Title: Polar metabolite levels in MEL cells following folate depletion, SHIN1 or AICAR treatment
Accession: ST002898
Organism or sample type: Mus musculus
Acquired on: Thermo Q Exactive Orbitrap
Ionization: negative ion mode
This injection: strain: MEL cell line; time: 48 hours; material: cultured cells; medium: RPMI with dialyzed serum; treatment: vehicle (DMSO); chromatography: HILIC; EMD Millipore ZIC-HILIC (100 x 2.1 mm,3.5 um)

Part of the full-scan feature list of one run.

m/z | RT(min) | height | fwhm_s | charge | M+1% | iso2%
233.047 | 6.08 | 1.1e5 | 53 | - | - | -
96.009 | 6.08 | 7.7e4 | 69 | - | - | -
123.902 | 6.08 | 6.8e4 | 109 | - | - | -
112.988 | 6.10 | 7.7e5 | 10 | - | - | -
267.073 | 6.10 | 1.5e5 | 20 | - | - | -
412.073 | 6.13 | 1.2e5 | 32 | - | - | -
157.033 | 6.13 | 7.6e4 | 49 | - | - | -
102.019 | 6.15 | 4.8e5 | 16 | - | - | -
275.088 | 6.15 | 1.1e5 | 26 | - | - | -
368.047 | 6.18 | 2.1e5 | 24 | - | - | -
237.025 | 6.18 | 8.8e4 | 58 | - | - | -
325.041 | 6.20 | 2.5e5 | 49 | - | - | -
369.008 | 6.20 | 7.5e4 | 14 | - | - | -
288.041 | 6.22 | 5.3e5 | 10 | - | - | -
141.019 | 6.22 | 3.3e5 | 17 | - | - | -
83.014 | 6.22 | 3.3e5 | 30 | - | - | -
307.047 | 6.22 | 3.1e5 | 13 | - | - | -
221.012 | 6.22 | 2.7e5 | 19 | - | - | -
194.991 | 6.22 | 1.6e5 | 24 | - | - | -
390.036 | 6.22 | 1.2e5 | 19 | - | - | -
409.043 | 6.22 | 1.1e5 | 26 | - | - | -
141.007 | 6.22 | 1.0e5 | 62 | - | - | -
217.016 | 6.22 | 9.2e4 | 24 | - | - | -
390.048 | 6.22 | 8.0e4 | 27 | - | - | -
281.014 | 6.22 | 6.9e4 | 23 | - | - | -
363.037 | 6.25 | 9.3e5 | 29 | 1 | 13 | 61
226.996 | 6.25 | 8.4e5 | 26 | 1 | 8 | 34
85.029 | 6.25 | 8.0e5 | 26 | 1 | 5 | -
349.058 | 6.25 | 5.3e5 | 20 | 1 | 14 | -
356.055 | 6.25 | 4.5e5 | 40 | - | - | -
391.032 | 6.25 | 4.1e5 | 23 | - | - | -
185.020 | 6.25 | 3.5e5 | 66 | - | - | -
275.057 | 6.25 | 3.5e5 | 19 | 1 | 13 | -
374.036 | 6.25 | 2.4e5 | 36 | 1 | 17 | -
362.041 | 6.25 | 2.2e5 | 27 | - | - | -
377.054 | 6.25 | 2.1e5 | 19 | - | - | -
381.048 | 6.25 | 9.5e4 | 26 | - | - | -
321.046 | 6.25 | 8.4e4 | 32 | - | - | -
351.020 | 6.25 | 7.8e4 | 22 | - | - | -
274.062 | 6.25 | 7.2e4 | 17 | - | - | -
156.030 | 6.27 | 1.0e6 | 63 | - | - | -
364.052 | 6.27 | 3.9e5 | 32 | 1 | 18 | -
231.014 | 6.27 | 2.8e5 | 46 | - | - | -
321.063 | 6.27 | 2.7e5 | 24 | - | - | -
174.012 | 6.27 | 2.3e5 | 35 | - | - | -
411.041 | 6.27 | 1.9e5 | 32 | - | - | -
247.062 | 6.27 | 1.6e5 | 19 | - | - | -
348.062 | 6.27 | 1.2e5 | 20 | - | - | -
381.031 | 6.27 | 1.2e5 | 23 | - | - | -
390.067 | 6.27 | 1.1e5 | 29 | - | - | -
410.058 | 6.27 | 9.2e4 | 29 | - | - | -
163.031 | 6.27 | 7.9e4 | 13 | - | - | -
280.031 | 6.27 | 7.7e4 | 24 | - | - | -
165.040 | 6.29 | 2.4e5 | 56 | - | - | -
187.048 | 6.29 | 1.3e5 | 14 | - | - | -
308.026 | 6.29 | 9.5e4 | 43 | - | - | -
401.057 | 6.29 | 9.2e4 | 27 | - | - | -
292.030 | 6.29 | 7.3e4 | 42 | - | - | -
383.046 | 6.32 | 6.4e5 | 27 | 1 | 16 | -
337.041 | 6.32 | 2.9e5 | 40 | - | - | -
209.030 | 6.32 | 1.5e5 | 48 | - | - | -
203.082 | 6.32 | 1.3e5 | 16 | - | - | -
115.999 | 6.32 | 1.3e5 | 58 | - | - | -
357.056 | 6.32 | 1.3e5 | 30 | - | - | -
148.033 | 6.32 | 9.5e4 | 40 | - | - | -
382.062 | 6.32 | 8.8e4 | 30 | - | - | -
167.994 | 6.32 | 6.9e4 | 45 | - | - | -
353.036 | 6.34 | 2.6e5 | 37 | - | - | -
90.971 | 6.34 | 1.1e5 | 124 | - | - | -
193.023 | 6.34 | 8.6e4 | 34 | - | - | -
124.004 | 6.37 | 3.2e5 | 22 | - | - | -
153.067 | 6.37 | 1.5e5 | 17 | - | - | -
236.004 | 6.39 | 6.5e5 | 71 | - | - | -
154.057 | 6.39 | 3.8e5 | 23 | - | - | -
243.014 | 6.39 | 1.6e5 | 30 | - | - | -
148.043 | 6.39 | 1.3e5 | 20 | - | - | -
373.062 | 6.39 | 1.2e5 | 29 | - | - | -
319.030 | 6.39 | 9.8e4 | 86 | - | - | -
327.056 | 6.39 | 8.2e4 | 40 | - | - | -
373.105 | 6.41 | 9.6e4 | 11 | - | - | -
229.082 | 6.46 | 4.5e5 | 46 | 1 | 11 | -
256.019 | 6.46 | 8.8e4 | 64 | - | - | -
334.046 | 6.49 | 1.5e5 | 65 | - | - | -
100.040 | 6.53 | 1.3e5 | 42 | - | - | -
262.045 | 6.56 | 2.5e5 | 46 | 1 | 22 | -
221.012 | 6.58 | 1.7e5 | 6 | - | - | -
157.062 | 6.63 | 4.7e5 | 14 | 1 | 7 | -
139.051 | 6.63 | 2.7e5 | 17 | - | - | -
192.998 | 6.63 | 1.2e5 | 48 | - | - | -
266.998 | 6.63 | 1.0e5 | 91 | - | - | -
220.082 | 6.63 | 7.2e4 | 20 | - | - | -
260.046 | 6.65 | 7.0e5 | 45 | - | - | -
335.042 | 6.65 | 6.2e5 | 71 | - | - | -
212.067 | 6.65 | 2.9e5 | 17 | - | - | -
199.036 | 6.65 | 2.0e5 | 66 | - | - | -
115.020 | 6.65 | 1.7e5 | 52 | - | - | -
309.046 | 6.68 | 2.2e5 | 46 | 1 | 15 | -
222.098 | 6.70 | 3.4e5 | 16 | 1 | 11 | -
336.046 | 6.75 | 8.4e4 | 59 | - | - | -
362.053 | 6.78 | 2.9e5 | 17 | - | - | -
